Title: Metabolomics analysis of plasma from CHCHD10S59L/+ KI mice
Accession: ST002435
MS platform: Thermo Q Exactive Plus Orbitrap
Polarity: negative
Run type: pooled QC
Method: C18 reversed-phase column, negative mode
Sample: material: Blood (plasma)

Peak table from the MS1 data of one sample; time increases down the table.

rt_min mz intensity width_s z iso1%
0.60 342.825 3.0e5 18 - -
0.60 376.784 2.1e5 14 - -
0.60 205.861 2.6e5 18 - -
0.60 469.782 2.3e5 15 - -
0.60 420.842 1.9e5 18 - -
0.61 179.936 6.8e5 21 - -
0.61 324.859 5.4e5 17 - -
0.61 205.935 4.9e5 21 - -
0.61 200.858 2.1e5 16 - -
0.61 441.787 1.8e5 15 - -
0.61 413.792 1.8e5 17 - -
0.63 391.810 3.8e5 3 1 16
0.63 347.837 3.0e5 3 1 33
0.63 466.835 2.7e5 2 - -
0.63 363.815 2.4e5 3 - -
0.63 439.815 1.9e5 2 - -
0.64 118.965 4.5e5 1 - -
0.64 508.737 2.0e5 3 1 31
0.64 273.911 1.6e5 3 - -
0.64 114.987 6.8e5 1 1 13
0.64 482.812 4.6e5 2 1 12
0.64 431.789 1.9e5 2 - -
0.65 118.926 7.3e5 2 - -
0.65 322.887 6.2e5 3 - -
0.65 200.880 4.3e5 3 - -
0.65 360.867 4.1e5 2 1 25
0.65 218.982 3.4e5 3 - -
0.65 166.924 3.3e5 3 - -
0.65 519.845 3.1e5 2 1 29
0.65 247.886 2.8e5 2 1 17
0.65 264.928 2.3e5 2 - -
0.65 363.889 1.9e5 2 - -
0.65 612.770 1.9e5 2 - -
0.65 649.803 1.9e5 1 - -
0.65 328.895 1.6e5 2 - -
0.65 230.909 1.0e6 3 1 25
0.65 535.823 8.2e5 2 1 26
0.65 314.862 5.3e5 2 - -
0.65 551.800 5.2e5 2 - -
0.65 444.820 4.9e5 2 1 27
0.65 389.887 4.8e5 2 1 38
0.65 386.940 4.0e5 2 - -
0.65 148.949 3.8e5 3 1 13
0.65 294.886 3.7e5 2 - -
0.65 159.981 3.2e5 4 - -
0.65 665.781 3.2e5 2 1 32
0.65 452.845 3.1e5 2 - -
0.65 184.903 2.9e5 3 - -
0.65 460.798 2.8e5 2 - -
0.65 324.883 2.5e5 3 - -
0.65 376.845 2.4e5 2 - -
0.65 428.843 2.1e5 2 - -
0.65 388.937 1.6e5 2 - -
0.65 532.875 1.0e6 2 1 35
0.65 330.839 8.2e5 2 1 11
0.65 114.987 8.2e5 2 1 11
0.65 564.831 7.0e5 2 1 14
0.65 308.907 6.7e5 2 - -
0.65 278.908 5.7e5 2 1 12
0.65 262.931 3.8e5 2 - -
0.65 292.930 3.5e5 2 - -
0.65 244.964 3.4e5 2 1 28
0.65 438.864 3.4e5 2 1 15
0.65 678.811 3.2e5 1 - -
0.65 516.898 3.2e5 2 - -
0.65 320.887 3.0e5 3 - -
0.65 422.887 2.7e5 2 - -
0.65 681.758 2.5e5 1 - -
0.65 408.866 2.3e5 2 - -
0.65 662.833 2.0e5 1 - -
0.65 387.941 1.9e5 2 - -
0.65 344.889 1.7e5 2 - -
0.66 164.926 1.0e6 3 - -
0.66 178.948 7.2e5 3 - -
0.66 215.868 6.9e5 3 - -
0.66 197.902 6.1e5 25 - -
0.66 227.894 5.1e5 8 - -
0.66 157.862 2.2e5 3 - -
0.66 502.860 9.2e5 1 1 10
0.66 470.905 7.4e5 1 - -
0.66 359.872 6.5e5 1 - -
0.66 173.925 6.1e5 2 - -
0.66 340.947 5.6e5 1 - -
0.66 268.869 5.4e5 1 - -
0.66 616.840 5.3e5 1 - -
0.66 473.852 4.9e5 1 1 28
0.66 603.811 4.2e5 1 - -
0.66 489.829 4.0e5 1 - -
0.66 632.818 3.0e5 1 - -
0.66 600.863 2.6e5 1 - -
0.66 619.788 2.4e5 1 - -
0.66 298.897 2.0e5 2 - -
0.66 398.827 1.9e5 1 - -
0.66 457.875 1.7e5 1 - -
0.66 587.833 1.6e5 1 - -
0.67 113.925 9.9e5 21 - -
0.67 554.870 7.8e5 1 - -
0.67 570.847 7.7e5 1 - -
0.67 408.934 6.9e5 1 - -
0.67 343.894 5.1e5 1 - -
0.67 690.843 3.5e5 1 - -
0.67 102.987 3.1e5 3 - -
0.67 133.923 3.0e5 2 - -
0.67 420.842 3.0e5 2 - -
0.67 541.839 2.8e5 1 - -
0.67 336.856 2.5e5 1 - -
0.67 654.808 2.2e5 1 - -
0.67 557.817 2.2e5 2 - -
0.67 492.899 1.1e6 1 1 21
0.67 560.886 8.6e5 1 - -
0.67 644.850 7.8e5 1 1 14
0.67 592.838 6.6e5 1 - -
0.67 660.825 6.1e5 1 - -
0.67 628.873 5.1e5 1 1 24
0.67 524.851 5.0e5 1 - -
0.67 427.858 5.0e5 1 - -
0.67 411.882 4.6e5 2 - -
0.67 456.864 4.4e5 1 - -
0.67 476.922 3.5e5 1 - -
0.67 696.860 3.3e5 1 - -
0.67 495.846 3.1e5 1 - -
0.67 328.904 2.7e5 3 - -
0.67 102.956 2.6e5 4 - -
0.67 563.834 2.2e5 1 - -
0.67 479.869 2.0e5 1 - -
0.67 488.829 1.9e5 1 - -
0.67 320.879 1.7e5 1 - -
0.67 511.820 1.6e5 1 - -
0.67 764.847 1.6e5 2 - -
0.68 371.901 8.6e5 2 - -
0.68 326.905 7.7e5 4 - -
0.68 498.917 6.2e5 2 1 24
0.68 184.915 5.5e5 2 - -
0.68 712.838 4.8e5 1 - -
0.68 728.812 4.6e5 2 - -
0.68 439.889 3.8e5 2 - -
0.68 396.890 3.7e5 3 - -
0.68 634.891 3.5e5 2 - -
0.68 780.824 2.7e5 2 - -
0.68 297.901 2.6e5 2 - -
0.68 796.798 2.5e5 3 - -
0.68 455.863 2.4e5 4 - -
0.68 864.786 2.4e5 2 - -
0.68 744.786 2.2e5 2 - -
0.68 342.873 2.2e5 2 - -
0.68 702.880 2.2e5 1 - -
0.68 432.926 2.1e5 2 - -
0.68 507.876 2.1e5 2 - -
0.68 676.800 2.1e5 2 - -
0.68 238.932 2.0e5 3 - -
0.68 812.770 1.9e5 4 - -
0.68 246.936 1.9e5 2 - -
0.68 501.863 1.8e5 2 - -
0.68 608.812 1.8e5 1 - -
0.68 517.837 1.7e5 2 - -
0.68 382.911 1.6e5 3 - -
0.68 650.868 1.0e6 2 1 15
0.68 718.855 5.7e5 2 1 24
0.68 566.904 4.4e5 2 - -
0.68 786.843 3.4e5 2 1 32
0.68 433.874 3.1e5 3 - -
0.68 381.862 2.2e5 3 - -
0.68 668.842 2.2e5 4 - -
0.68 708.823 1.8e5 1 - -
0.68 449.850 1.7e5 3 - -
0.68 854.829 1.6e5 2 - -
0.69 532.865 2.5e5 4 - -
0.69 734.830 9.1e5 3 1 17
0.69 802.817 5.4e5 3 1 22
0.69 387.875 3.0e5 7 - -
0.69 714.764 1.7e5 4 - -
0.69 737.838 1.6e5 3 - -
0.70 614.829 1.0e6 4 1 14
0.70 546.842 1.0e6 4 - -
0.70 682.816 9.4e5 4 1 18
0.70 750.804 8.9e5 3 1 17
0.70 656.886 7.6e5 7 - -
0.70 818.791 6.6e5 3 1 22
0.70 808.835 6.2e5 7 - -
0.70 410.867 4.9e5 4 - -
0.70 698.790 4.7e5 4 - -
0.70 834.765 3.6e5 3 - -
0.70 600.852 2.9e5 4 - -
0.70 779.819 2.6e5 2 2 52
0.70 787.806 2.6e5 3 - -
0.70 855.793 2.2e5 3 - -
0.70 771.832 2.1e5 1 - -
0.70 531.870 1.8e5 4 - -
0.70 711.832 1.6e5 3 - -
0.70 792.861 1.5e5 6 - -
0.70 258.918 3.9e5 4 - -
0.70 745.826 3.0e5 3 - -
0.70 863.781 2.3e5 3 - -
0.70 599.857 2.2e5 2 - -
0.70 719.819 1.9e5 3 1 58
0.70 412.865 1.8e5 5 - -
0.70 478.854 6.2e5 4 - -
0.70 766.778 4.6e5 4 1 17
0.70 837.773 2.4e5 2 - -
0.70 589.902 2.3e5 6 1 41
